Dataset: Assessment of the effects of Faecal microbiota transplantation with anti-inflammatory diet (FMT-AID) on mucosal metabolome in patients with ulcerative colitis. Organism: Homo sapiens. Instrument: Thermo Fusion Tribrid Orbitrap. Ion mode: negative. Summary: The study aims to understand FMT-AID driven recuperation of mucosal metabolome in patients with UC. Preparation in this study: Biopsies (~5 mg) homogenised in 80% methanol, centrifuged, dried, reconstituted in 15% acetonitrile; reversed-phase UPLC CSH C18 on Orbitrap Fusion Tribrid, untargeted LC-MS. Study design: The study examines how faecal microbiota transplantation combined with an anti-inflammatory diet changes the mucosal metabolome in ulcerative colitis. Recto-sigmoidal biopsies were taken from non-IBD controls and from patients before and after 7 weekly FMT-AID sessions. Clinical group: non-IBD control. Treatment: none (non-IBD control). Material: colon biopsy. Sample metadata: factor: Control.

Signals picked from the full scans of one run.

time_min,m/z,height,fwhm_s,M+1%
0.97,391.0340,6.7e4,18,-
0.97,527.1036,6.3e4,14,-
0.97,195.8043,6.2e4,23,-
0.97,310.9794,6.2e4,32,-
0.97,328.0628,6.1e4,20,-
0.97,336.8883,5.2e4,32,-
0.97,237.0257,4.5e4,7,-
0.97,333.8961,4.5e4,35,-
0.97,426.0588,4.3e4,11,-
0.97,446.9488,3.7e4,28,-
0.97,396.1158,3.5e4,11,-
0.97,98.0248,3.3e4,11,-
1.00,273.0024,2.6e5,11,-
1.00,385.0636,1.9e5,7,-
1.00,189.0342,1.9e5,5,-
1.00,290.0890,1.8e5,21,-
1.00,326.0657,1.7e5,21,-
1.00,386.9747,1.6e5,18,-
1.00,367.0529,1.6e5,7,-
1.00,134.8648,1.5e5,18,-
1.00,435.0560,1.4e5,9,-
1.00,284.8435,1.2e5,30,-
1.00,370.9798,7.2e4,9,-
1.00,593.0907,5.2e4,23,-
1.00,478.0982,4.9e4,18,-
1.00,639.7673,3.3e4,20,-
1.03,504.0541,1.8e5,18,-
1.03,309.0472,1.7e5,7,-
1.03,243.0629,8.9e4,12,-
1.03,294.9285,7.3e4,25,-
1.03,332.1109,6.8e4,7,-
1.03,602.0316,6.3e4,12,-
1.03,496.8645,6.1e4,23,-
1.03,236.0240,3.8e4,14,-
1.03,404.9852,3.2e4,21,-
1.06,535.1199,1.9e5,9,-
1.06,159.0107,1.8e5,16,-
1.06,343.0528,1.4e5,14,-
1.06,259.0312,1.2e5,36,-
1.06,98.9739,1.1e5,32,-
1.06,510.8605,9.9e4,23,-
1.06,431.0372,8.9e4,25,-
1.06,444.8210,6.9e4,20,-
1.06,194.9522,6.8e4,27,-
1.06,357.0134,6.7e4,25,-
1.06,356.9887,5.8e4,14,-
1.06,415.0272,5.7e4,14,-
1.06,351.0282,4.4e4,20,-
1.06,606.8742,3.9e4,21,-
1.06,176.9406,3.7e4,23,-
1.06,286.8401,3.7e4,12,-
1.06,506.9339,3.6e4,20,-
1.06,329.0053,3.6e4,25,-
1.06,177.8369,3.4e4,11,-
1.06,254.0539,3.3e4,20,-
1.06,296.8957,2.9e4,23,-
1.09,243.8137,2.9e5,18,-
1.09,388.0662,2.9e5,20,13
1.09,364.9456,2.7e5,27,-
1.09,133.0172,2.5e5,14,-
1.09,259.8766,1.9e5,12,-
1.09,617.0311,1.8e5,27,18
1.09,350.0423,1.4e5,12,-
1.09,261.8058,1.4e5,20,-
1.09,332.0316,1.2e5,12,-
1.09,133.0180,1.1e5,12,-
1.09,221.9027,1.1e5,16,-
1.09,217.0833,9.2e4,7,-
1.09,245.8108,8.7e4,20,-
1.09,343.0210,8.6e4,30,-
1.09,293.8565,8.3e4,12,-
1.09,295.8533,8.2e4,12,-
1.09,321.0237,7.9e4,18,-
1.09,442.1215,7.6e4,12,-
1.09,269.8802,7.2e4,7,-
1.09,408.9566,6.9e4,23,-
1.09,471.0437,6.7e4,9,-
1.09,526.9989,6.4e4,27,-
1.09,169.8338,6.2e4,25,-
1.09,396.8885,5.8e4,28,-
1.09,715.0087,5.8e4,21,-
1.09,417.0219,5.6e4,28,-
1.09,288.0541,5.6e4,7,-
1.09,424.1110,5.6e4,12,-
1.09,550.1192,5.5e4,14,-
1.09,443.8130,5.1e4,21,-
1.09,126.9803,5.0e4,43,-
1.09,337.0786,4.9e4,14,-
1.09,436.9671,4.6e4,27,-
1.09,271.8277,4.5e4,11,-
1.09,223.8998,4.0e4,14,-
1.09,273.8243,3.9e4,16,-
1.09,133.0089,3.9e4,11,-
1.09,538.1195,3.5e4,11,-
1.09,513.0813,3.5e4,16,-
1.09,666.1074,3.4e4,14,-
1.09,650.9323,3.2e4,20,-
1.12,157.8628,3.0e5,32,-
1.12,257.8797,2.7e5,14,-
1.12,574.9370,2.5e5,27,-
1.12,552.9549,2.2e5,25,-
1.12,363.0344,1.9e5,14,-
1.12,238.9774,1.9e5,14,-
1.12,259.0155,1.7e5,28,-
1.12,350.9510,1.6e5,16,-
1.12,381.8127,1.4e5,28,-
1.12,151.8742,1.4e5,30,-
1.12,196.9509,1.4e5,30,-
1.12,289.0185,9.7e4,12,-
1.12,158.9255,9.1e4,27,-
1.12,349.0231,9.1e4,12,-
1.12,486.0434,7.4e4,21,-
1.12,672.9147,7.0e4,25,-
1.12,178.9404,6.6e4,28,-
1.12,484.9882,6.2e4,23,-
1.12,445.8888,6.1e4,32,-
1.12,423.0555,5.4e4,12,-
1.12,401.0315,5.3e4,11,-
1.12,488.8788,5.3e4,16,-
1.12,214.9964,5.1e4,14,-
1.12,271.8771,4.8e4,7,-
1.12,513.0043,4.3e4,11,-
1.12,448.9281,3.2e4,11,-
1.12,558.9421,2.8e4,28,-
1.15,331.9486,2.9e5,11,-
1.15,261.0271,2.9e5,39,-
1.15,133.0167,2.8e5,14,-
1.15,303.0131,2.1e5,16,-
1.15,207.8116,1.9e5,12,-
1.15,424.9670,1.8e5,27,-
1.15,276.9292,1.6e5,30,-
1.15,549.0646,1.4e5,30,-
1.15,319.8122,1.3e5,32,-
1.15,197.8948,1.0e5,20,-
1.15,273.0389,9.8e4,43,-
1.15,167.8368,8.1e4,35,-
1.15,496.0045,7.2e4,27,-
1.15,194.9513,6.8e4,21,-
1.15,222.8425,6.5e4,41,-
1.15,407.9651,6.2e4,11,-
1.15,138.8901,5.8e4,27,-
1.15,434.0718,5.8e4,12,-
1.15,326.9805,5.1e4,35,-
1.15,159.9654,5.1e4,25,-
1.15,154.9752,4.9e4,35,-
1.15,96.9724,4.9e4,16,-
1.15,456.9261,4.9e4,23,-
1.15,176.9397,4.2e4,20,-
1.15,237.9812,4.0e4,12,-
1.15,446.8211,3.5e4,16,-
1.15,541.7903,3.4e4,20,-
1.15,587.0202,3.4e4,19,-
1.18,209.8086,2.4e5,28,-
1.18,517.9998,2.3e5,11,-
1.18,297.0153,2.2e5,30,-
1.18,156.8659,2.0e5,32,-
1.18,456.0673,1.4e5,11,-
1.18,207.0148,1.3e5,27,-
1.18,116.0354,1.2e5,20,-
1.18,232.9399,1.1e5,14,-
1.18,439.0975,1.1e5,7,-
1.18,615.9771,1.1e5,11,-
1.18,316.7080,1.0e5,16,-
1.18,211.8058,1.0e5,28,-
1.18,190.9732,9.2e4,16,-
1.18,318.7050,8.1e4,16,-
1.18,389.9543,8.0e4,12,-
1.18,680.0540,7.7e4,11,-
1.18,438.9827,7.2e4,30,-
1.18,537.0749,6.7e4,7,-
1.18,314.7110,6.1e4,32,-
1.18,194.9012,5.6e4,28,-
1.18,736.9907,4.8e4,25,-
1.18,544.9262,4.4e4,21,-
1.18,392.0072,3.3e4,16,-
1.18,228.9457,3.2e4,27,-
1.18,192.9702,3.1e4,7,-
1.21,148.0438,2.6e5,9,-
1.21,582.0760,2.2e5,11,21
1.21,560.0805,1.3e5,35,-
1.21,259.0295,1.1e5,28,-
1.21,448.0873,6.0e4,19,-
1.21,357.0113,5.6e4,25,-
1.21,447.0324,5.4e4,34,-
1.21,399.0305,5.3e4,30,-
1.21,404.0277,5.2e4,11,-
1.21,386.9278,5.2e4,32,-
1.21,505.0745,4.9e4,30,-
1.21,539.9817,4.9e4,7,-
1.21,514.0732,4.3e4,7,-
1.21,178.8843,3.6e4,16,-
1.21,532.0840,2.8e4,7,-
1.23,308.9791,7.4e4,35,-
1.23,173.4681,7.4e4,48,-
1.23,639.0135,6.0e4,30,-
1.23,459.0323,4.7e4,34,-
1.23,442.0048,4.2e4,7,-
1.23,484.9049,3.8e4,25,-
1.23,388.0145,3.6e4,18,-
1.23,257.0076,3.2e4,37,-
